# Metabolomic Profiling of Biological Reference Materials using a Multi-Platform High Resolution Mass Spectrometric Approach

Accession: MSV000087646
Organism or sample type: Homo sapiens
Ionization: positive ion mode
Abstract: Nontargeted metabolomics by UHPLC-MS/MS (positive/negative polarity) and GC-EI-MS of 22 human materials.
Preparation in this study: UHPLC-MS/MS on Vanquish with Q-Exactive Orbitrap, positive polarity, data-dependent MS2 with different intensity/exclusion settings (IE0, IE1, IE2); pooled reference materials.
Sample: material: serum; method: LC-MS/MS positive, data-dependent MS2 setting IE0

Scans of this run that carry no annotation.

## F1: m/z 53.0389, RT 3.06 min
53.0389 -> I=100; 51.0233 -> I=8; 50.0154 -> I=2

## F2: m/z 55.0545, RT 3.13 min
55.0545 -> I=100; 53.0389 -> I=36; 53.0025 -> I=14; 51.0233 -> I=1; 52.9216 -> I=1

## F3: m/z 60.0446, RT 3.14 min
60.0446 -> I=100; 54.0061 -> I=1

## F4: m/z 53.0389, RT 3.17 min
53.0389 -> I=100; 51.0233 -> I=8; 50.0155 -> I=3

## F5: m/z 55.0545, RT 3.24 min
55.0545 -> I=100; 53.0389 -> I=37; 53.0025 -> I=16; 51.0233 -> I=1

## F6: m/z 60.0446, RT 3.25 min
60.0447 -> I=100; 60.0527 -> I=49; 60.0810 -> I=44

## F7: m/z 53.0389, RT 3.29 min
53.0389 -> I=100; 51.0233 -> I=8; 50.0154 -> I=3

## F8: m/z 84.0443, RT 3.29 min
84.0443 -> I=100; 56.0497 -> I=33

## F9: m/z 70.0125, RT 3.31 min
56.9650 -> I=100; 67.5099 -> I=20; 58.5047 -> I=5; 68.0495 -> I=4; 54.0059 -> I=2

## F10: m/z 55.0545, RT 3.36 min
55.0545 -> I=100; 53.0389 -> I=34; 53.0025 -> I=15; 51.0233 -> I=1; 50.9779 -> I=1

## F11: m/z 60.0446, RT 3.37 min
60.0446 -> I=100; 60.0527 -> I=59; 60.0810 -> I=45; 59.9306 -> I=1

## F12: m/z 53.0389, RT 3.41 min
53.0389 -> I=100; 51.0233 -> I=8; 50.0154 -> I=2

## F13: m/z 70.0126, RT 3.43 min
56.9651 -> I=100; 67.5099 -> I=24; 54.0057 -> I=4; 58.5047 -> I=3; 58.1881 -> I=3; 68.0498 -> I=2

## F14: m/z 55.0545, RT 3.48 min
55.0545 -> I=100; 53.0389 -> I=35; 53.0025 -> I=17; 51.0234 -> I=1

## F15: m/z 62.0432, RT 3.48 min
62.0432 -> I=100; 59.5214 -> I=9; 51.7447 -> I=4; 56.0443 -> I=4; 55.7604 -> I=4

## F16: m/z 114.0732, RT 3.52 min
72.9371 -> I=100; 90.9476 -> I=64; 91.0573 -> I=31; 108.9582 -> I=16; 73.0468 -> I=8; 72.0808 -> I=7

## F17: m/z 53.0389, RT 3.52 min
53.0389 -> I=100; 51.0233 -> I=8; 50.0155 -> I=3

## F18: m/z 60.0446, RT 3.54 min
60.0446 -> I=100; 55.9067 -> I=1

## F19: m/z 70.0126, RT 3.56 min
56.9651 -> I=100; 67.5099 -> I=26; 58.5049 -> I=4; 68.0499 -> I=2

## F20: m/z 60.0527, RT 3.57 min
60.0447 -> I=100; 60.0527 -> I=52; 60.0810 -> I=51

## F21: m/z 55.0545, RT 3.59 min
55.0546 -> I=100; 53.0389 -> I=36; 53.0026 -> I=14; 51.0232 -> I=2

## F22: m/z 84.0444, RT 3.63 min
84.0443 -> I=100; 56.0497 -> I=25

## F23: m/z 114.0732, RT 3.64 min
72.9371 -> I=100; 90.9476 -> I=65; 91.0573 -> I=29; 108.9582 -> I=17; 72.0808 -> I=7; 73.0468 -> I=7

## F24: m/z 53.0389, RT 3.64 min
53.0389 -> I=100; 51.0233 -> I=7; 50.0154 -> I=2

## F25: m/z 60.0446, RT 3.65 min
60.0446 -> I=100; 60.0527 -> I=54; 60.0810 -> I=42

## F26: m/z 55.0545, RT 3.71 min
55.0545 -> I=100; 53.0389 -> I=38; 53.0025 -> I=15; 51.0232 -> I=2

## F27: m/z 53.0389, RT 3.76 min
53.0389 -> I=100; 51.0233 -> I=8; 50.0155 -> I=3

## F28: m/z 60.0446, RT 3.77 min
60.0446 -> I=100; 60.0527 -> I=58; 60.0810 -> I=49

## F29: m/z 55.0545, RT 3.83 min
55.0545 -> I=100; 53.0389 -> I=34; 53.0026 -> I=15; 51.0232 -> I=2

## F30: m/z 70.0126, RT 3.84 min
56.9650 -> I=100; 67.5100 -> I=21; 68.0497 -> I=4; 58.5048 -> I=4; 53.0025 -> I=2

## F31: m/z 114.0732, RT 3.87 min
72.9371 -> I=100; 90.9476 -> I=62; 91.0573 -> I=30; 108.9582 -> I=15; 73.0467 -> I=8; 72.0808 -> I=7

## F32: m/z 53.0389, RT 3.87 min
53.0389 -> I=100; 51.0233 -> I=8; 50.0155 -> I=2

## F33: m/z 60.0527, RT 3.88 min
60.0446 -> I=100; 60.0527 -> I=61; 60.0810 -> I=53

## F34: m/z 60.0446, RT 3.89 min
60.0446 -> I=100; 60.0527 -> I=55; 60.0810 -> I=44

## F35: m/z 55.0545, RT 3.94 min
55.0546 -> I=100; 53.0389 -> I=35; 53.0025 -> I=14; 51.0232 -> I=1

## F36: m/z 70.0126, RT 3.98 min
56.9651 -> I=100; 67.5099 -> I=25; 54.0057 -> I=3; 61.5615 -> I=3; 58.5051 -> I=3; 65.9014 -> I=2

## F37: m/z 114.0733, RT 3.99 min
72.9371 -> I=100; 90.9476 -> I=63; 91.0573 -> I=30; 108.9582 -> I=16; 72.0808 -> I=8; 73.0468 -> I=7; 71.0322 -> I=4; 97.0111 -> I=3; 68.0496 -> I=2

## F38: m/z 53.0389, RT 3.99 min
53.0389 -> I=100; 51.0233 -> I=8; 50.0155 -> I=2

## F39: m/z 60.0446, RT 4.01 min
60.0447 -> I=100; 60.0527 -> I=53; 60.0810 -> I=42

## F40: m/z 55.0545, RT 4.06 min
55.0545 -> I=100; 53.0389 -> I=33; 53.0025 -> I=16; 51.0234 -> I=1

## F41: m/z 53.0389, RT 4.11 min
53.0389 -> I=100; 51.0233 -> I=7; 50.0155 -> I=3

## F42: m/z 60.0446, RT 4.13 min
60.0446 -> I=100; 54.0058 -> I=1; 54.0243 -> I=1

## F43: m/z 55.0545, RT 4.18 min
55.0546 -> I=100; 53.0389 -> I=37; 53.0026 -> I=14; 51.0234 -> I=2

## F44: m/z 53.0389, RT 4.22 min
53.0389 -> I=100; 51.0233 -> I=8; 50.0154 -> I=3

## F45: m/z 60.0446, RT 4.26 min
60.0446 -> I=100; 60.0527 -> I=57; 60.0810 -> I=43; 59.9614 -> I=1

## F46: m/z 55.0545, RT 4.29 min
55.0545 -> I=100; 53.0389 -> I=36; 53.0025 -> I=15; 51.0233 -> I=1

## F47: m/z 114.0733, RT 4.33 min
72.9371 -> I=100; 90.9476 -> I=61; 91.0573 -> I=33; 108.9582 -> I=16; 73.0468 -> I=8; 72.0808 -> I=8

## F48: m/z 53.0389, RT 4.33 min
53.0389 -> I=100; 51.0233 -> I=7; 50.0155 -> I=2

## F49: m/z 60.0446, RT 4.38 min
60.0446 -> I=100; 54.0060 -> I=1

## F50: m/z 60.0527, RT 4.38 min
60.0446 -> I=100; 60.0527 -> I=56; 60.0810 -> I=49; 59.9610 -> I=1; 59.9902 -> I=1

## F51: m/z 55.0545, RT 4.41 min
55.0545 -> I=100; 53.0389 -> I=34; 53.0025 -> I=15; 51.0232 -> I=2

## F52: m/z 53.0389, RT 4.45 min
53.0389 -> I=100; 51.0233 -> I=7; 50.0155 -> I=3

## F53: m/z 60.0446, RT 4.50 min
60.0446 -> I=100; 60.0527 -> I=54; 60.0810 -> I=39

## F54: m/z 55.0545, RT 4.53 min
55.0545 -> I=100; 53.0389 -> I=32; 53.0025 -> I=13; 51.0233 -> I=2

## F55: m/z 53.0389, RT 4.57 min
53.0389 -> I=100; 51.0233 -> I=8; 50.0154 -> I=2

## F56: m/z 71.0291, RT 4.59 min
59.5214 -> I=100; 68.5266 -> I=67; 71.0291 -> I=58; 53.0390 -> I=41; 58.9980 -> I=25; 53.0025 -> I=17; 54.0341 -> I=17; 55.9347 -> I=15; 58.9529 -> I=8; 51.6473 -> I=8; 60.9613 -> I=7

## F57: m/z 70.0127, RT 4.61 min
56.9650 -> I=100; 67.5100 -> I=25; 58.5045 -> I=4; 68.0496 -> I=4; 64.0954 -> I=3; 54.0060 -> I=3

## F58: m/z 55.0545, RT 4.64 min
55.0545 -> I=100; 53.0389 -> I=36; 53.0025 -> I=17; 51.0233 -> I=2

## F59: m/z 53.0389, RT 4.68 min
53.0389 -> I=100; 51.0233 -> I=8; 50.0154 -> I=2

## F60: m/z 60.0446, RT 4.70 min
60.0446 -> I=100; 60.0527 -> I=60; 60.0810 -> I=41

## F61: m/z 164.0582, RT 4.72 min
104.0260 -> I=100; 164.0584 -> I=18; 146.0479 -> I=17

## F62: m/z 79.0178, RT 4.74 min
56.9651 -> I=100; 76.5151 -> I=25; 67.5100 -> I=23; 53.0025 -> I=15; 53.0390 -> I=10; 55.0181 -> I=5; 50.9813 -> I=5; 52.0312 -> I=4; 58.5048 -> I=3; 61.0285 -> I=3; 74.9753 -> I=2

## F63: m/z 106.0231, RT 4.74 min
106.0231 -> I=100; 68.0495 -> I=25; 69.0574 -> I=23; 64.9273 -> I=4; 55.9347 -> I=3; 69.9340 -> I=2

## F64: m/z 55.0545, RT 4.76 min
55.0546 -> I=100; 53.0389 -> I=36; 53.0026 -> I=16; 53.0137 -> I=2; 51.0234 -> I=2

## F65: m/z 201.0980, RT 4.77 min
127.0501 -> I=100; 177.9565 -> I=19; 155.9746 -> I=11; 156.9826 -> I=5; 183.9288 -> I=5; 114.0554 -> I=4; 100.1136 -> I=4

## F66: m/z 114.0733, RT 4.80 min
72.9371 -> I=100; 90.9476 -> I=63; 91.0573 -> I=35; 108.9583 -> I=16; 73.0468 -> I=9; 72.0808 -> I=8

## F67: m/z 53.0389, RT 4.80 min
53.0389 -> I=100; 51.0233 -> I=8; 50.0155 -> I=2

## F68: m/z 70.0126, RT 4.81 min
56.9651 -> I=100; 67.5101 -> I=24; 66.2791 -> I=3

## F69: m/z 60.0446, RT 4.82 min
60.0447 -> I=100; 60.0528 -> I=62; 60.0810 -> I=45

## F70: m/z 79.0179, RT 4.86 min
56.9651 -> I=100; 67.5099 -> I=30; 76.5152 -> I=28; 53.0026 -> I=15; 53.0389 -> I=9; 55.0182 -> I=5; 58.5048 -> I=3; 52.0310 -> I=3; 71.0131 -> I=2

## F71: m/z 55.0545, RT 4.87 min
55.0546 -> I=100; 53.0389 -> I=38; 53.0025 -> I=16; 51.0233 -> I=2

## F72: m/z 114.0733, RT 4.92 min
72.9371 -> I=100; 90.9476 -> I=63; 91.0573 -> I=32; 108.9582 -> I=15; 72.0808 -> I=7; 73.0468 -> I=7

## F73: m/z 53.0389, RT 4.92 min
53.0389 -> I=100; 51.0233 -> I=8; 50.0155 -> I=2

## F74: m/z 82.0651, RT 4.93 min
71.0291 -> I=100; 77.0083 -> I=41; 58.9979 -> I=41; 80.0343 -> I=38; 80.0575 -> I=29; 82.0652 -> I=26; 54.0422 -> I=16; 53.0026 -> I=10; 56.9651 -> I=9; 72.0734 -> I=7; 55.0180 -> I=6; 61.0261 -> I=5
